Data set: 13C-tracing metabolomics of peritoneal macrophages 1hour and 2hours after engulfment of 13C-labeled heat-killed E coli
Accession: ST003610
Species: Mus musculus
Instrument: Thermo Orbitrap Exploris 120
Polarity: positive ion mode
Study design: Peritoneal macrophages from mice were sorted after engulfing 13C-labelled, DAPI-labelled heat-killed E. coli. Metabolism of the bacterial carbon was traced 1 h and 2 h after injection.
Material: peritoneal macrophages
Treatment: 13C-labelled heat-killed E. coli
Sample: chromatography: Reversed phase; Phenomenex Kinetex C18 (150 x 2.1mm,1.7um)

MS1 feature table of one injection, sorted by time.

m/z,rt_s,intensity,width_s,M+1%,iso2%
538.868,152,7.3e4,7,61,-
226.951,153,5.3e5,19,-,-
582.894,153,5.9e4,6,-,-
816.641,153,2.1e5,3,39,-
216.923,153,1.5e5,17,-,-
536.390,153,1.3e5,3,54,-
821.596,153,6.9e4,2,67,-
781.593,153,5.1e4,24,-,-
789.621,153,2.8e5,62,-,-
112.520,153,1.4e5,2,-,-
778.538,153,8.8e4,14,43,-
754.573,153,8.1e4,17,-,-
237.182,153,4.7e4,7,-,-
514.377,153,1.3e5,4,68,-
218.920,153,5.2e4,17,-,-
823.642,153,4.5e4,2,-,-
294.939,154,1.3e5,18,-,-
492.364,154,1.1e5,4,-,-
516.855,154,8.7e4,6,72,-
860.615,154,6.5e4,31,-,-
604.907,154,4.3e4,6,-,-
553.390,154,5.4e5,7,35,-
522.356,154,2.2e5,4,31,-
576.466,154,1.4e5,5,38,-
544.338,154,8.2e4,5,-,-
531.408,154,2.6e5,5,32,-
470.351,154,1.1e5,4,-,-
494.841,154,8.7e4,3,52,-
772.617,154,2.1e5,4,-,-
740.557,154,7.3e4,27,-,-
644.495,154,5.5e4,2,-,-
133.033,154,4.6e4,2,-,-
789.547,154,4.6e4,20,-,-
154.117,154,4.4e4,2,-,-
126.103,155,9.2e5,3,-,-
97.076,155,7.7e5,2,-,-
101.071,155,6.1e5,2,-,-
101.035,155,3.6e5,2,-,-
122.071,155,3.4e5,2,-,-
138.103,155,3.0e5,2,-,-
99.092,155,2.8e5,3,-,-
149.082,155,2.0e5,2,-,-
112.520,155,1.5e5,2,-,-
131.082,155,1.2e5,2,-,-
110.522,155,1.0e5,3,-,-
117.066,155,4.8e4,2,-,-
108.068,155,4.5e4,11,-,-
202.135,155,3.7e5,2,-,-
429.261,155,1.6e5,2,26,-
201.127,155,6.3e4,1,-,-
452.337,155,5.5e4,1,-,-
218.130,155,5.4e4,1,-,-
451.317,155,4.6e4,3,-,-
470.852,155,4.3e4,4,-,-
773.620,155,9.8e4,4,-,-
600.469,155,9.3e4,2,-,-
280.097,155,4.5e4,12,-,-
156.077,156,4.8e4,8,-,-
168.113,156,4.6e4,4,-,-
112.520,156,1.4e5,2,-,-
556.442,156,9.5e4,2,-,-
353.121,156,9.6e4,2,-,-
172.115,156,6.7e4,3,-,-
415.043,156,5.9e4,2,-,-
336.326,156,8.1e4,2,-,-
517.356,156,5.4e4,1,-,-
512.416,157,1.3e5,2,-,-
784.487,157,1.2e5,9,-,-
407.277,157,7.7e4,2,-,-
376.319,157,7.0e4,2,-,-
599.312,157,5.7e4,1,-,-
576.332,157,4.2e5,2,45,-
553.256,157,2.7e5,2,41,-
548.301,157,2.6e5,2,39,-
531.274,157,2.1e5,2,35,-
728.589,157,1.8e5,3,40,-
427.246,157,5.8e4,1,-,-
517.371,157,4.5e4,2,-,-
468.390,157,1.2e5,2,-,-
473.345,157,7.0e4,2,-,-
776.522,157,6.8e4,10,-,-
492.865,157,6.4e4,5,-,-
482.324,157,5.7e4,4,-,-
429.319,158,1.2e5,2,-,-
424.363,158,1.1e5,2,-,-
472.828,158,7.4e4,2,-,-
495.343,158,6.0e4,2,-,-
110.522,158,1.3e5,5,-,-
380.337,158,1.1e5,2,-,-
518.322,158,9.2e5,6,26,5
762.505,158,5.3e5,12,-,-
385.293,158,1.5e5,2,-,-
219.135,158,6.1e4,21,-,-
249.182,158,4.7e4,3,-,-
450.815,158,7.3e4,2,-,-
785.491,158,6.2e4,10,-,-
247.167,158,5.9e4,10,-,-
586.310,158,5.8e4,5,-,-
311.164,159,8.8e4,2,-,-
352.321,159,8.3e4,2,-,-
336.311,159,7.6e4,5,-,-
319.284,159,6.7e4,2,-,-
512.394,159,6.0e4,6,-,-
448.337,159,5.4e4,5,-,-
341.266,159,1.7e5,2,-,-
156.077,159,4.7e4,9,-,-
374.303,159,1.2e5,2,-,-
763.508,160,2.5e5,12,-,-
684.563,160,1.7e5,3,35,-
82.281,160,1.1e5,11,-,-
689.518,160,5.1e4,4,-,-
183.124,160,4.9e4,4,-,-
100.014,160,4.4e4,2,-,-
297.240,160,2.6e5,2,-,-
423.431,160,5.9e4,6,-,-
101.108,160,1.2e5,6,-,-
300.290,160,6.8e4,2,-,-
130.098,160,6.1e4,6,-,-
135.079,160,4.6e4,6,-,-
161.082,161,2.6e5,5,-,-
179.093,161,2.4e5,5,-,-
175.098,161,1.6e5,5,-,-
202.109,161,1.4e5,5,-,-
166.097,161,1.1e5,5,-,-
482.405,161,8.9e4,7,-,-
176.106,161,7.6e4,6,-,-
706.595,161,7.0e4,4,-,-
229.120,161,6.4e4,2,-,-
216.124,161,5.3e4,3,-,-
159.067,161,5.3e4,2,-,-
353.801,161,4.7e4,3,-,-
162.103,161,4.4e4,2,-,-
742.529,161,2.5e5,12,-,-
112.520,161,1.5e5,5,-,-
856.585,161,1.1e5,34,-,-
764.512,161,6.0e4,8,-,-
406.338,161,5.8e4,25,-,-
121.064,161,5.7e4,8,-,-
129.102,161,5.5e4,4,-,-
407.277,161,5.2e4,2,-,-
231.135,161,5.2e4,15,-,-
397.325,161,5.1e4,31,-,-
119.082,161,4.8e4,4,-,-
127.123,161,4.7e4,4,-,-
177.077,161,5.4e4,4,-,-
217.120,161,4.9e4,4,-,-
834.602,162,2.2e5,24,-,-
640.536,162,1.4e5,4,40,-
792.492,162,7.7e4,13,-,-
658.511,162,6.4e4,9,-,-
127.087,162,6.4e4,4,-,-
89.008,162,6.2e4,26,-,-
730.575,162,4.7e4,7,-,-
154.117,162,4.6e4,6,-,-
857.588,162,6.5e4,39,-,-
105.043,162,5.5e4,10,-,-
645.492,162,5.5e4,3,-,-
100.059,162,4.5e4,5,-,-
714.214,163,8.5e4,13,-,-
429.261,163,6.1e4,4,-,-
133.033,163,5.5e4,2,-,-
181.014,163,4.3e4,46,-,-
110.522,163,1.2e5,2,-,-
835.605,163,1.1e5,27,-,-
614.484,163,8.6e4,7,-,-
146.980,163,8.6e5,44,-,-
771.514,163,1.8e5,14,-,-
523.359,163,1.7e5,6,-,-
526.432,163,1.1e5,6,34,-
743.532,163,5.3e4,8,-,-
367.336,163,4.3e4,4,-,-
762.601,163,1.9e5,59,-,-
165.991,163,1.0e5,32,-,-
570.458,163,8.5e4,9,-,-
87.092,164,8.5e5,1,-,-
112.087,164,6.2e5,1,-,-
443.334,164,9.3e4,9,-,-
86.097,164,6.5e4,9,-,-
119.528,164,4.3e4,25,-,-
114.103,164,2.0e5,8,-,-
544.338,164,1.5e5,7,31,-
438.379,164,1.0e5,7,-,-
399.308,164,9.9e4,7,-,-
543.398,164,5.3e4,1,-,-
810.503,164,5.0e4,7,-,-
601.465,164,4.4e4,2,-,-
394.353,164,9.5e4,6,-,-
143.981,164,4.4e4,7,-,-
522.356,164,5.5e5,7,-,-
153.102,164,4.4e4,11,-,-
749.531,165,9.1e5,14,-,-
99.512,165,6.7e5,31,-,-
553.369,165,4.3e5,12,33,-
504.306,165,2.6e5,5,-,-
596.510,165,1.2e5,3,34,-
327.196,165,9.3e4,7,-,-
487.361,165,8.4e4,4,-,-
534.435,165,7.2e4,11,-,-
524.363,165,5.4e4,2,-,-
87.092,165,9.1e5,1,-,-
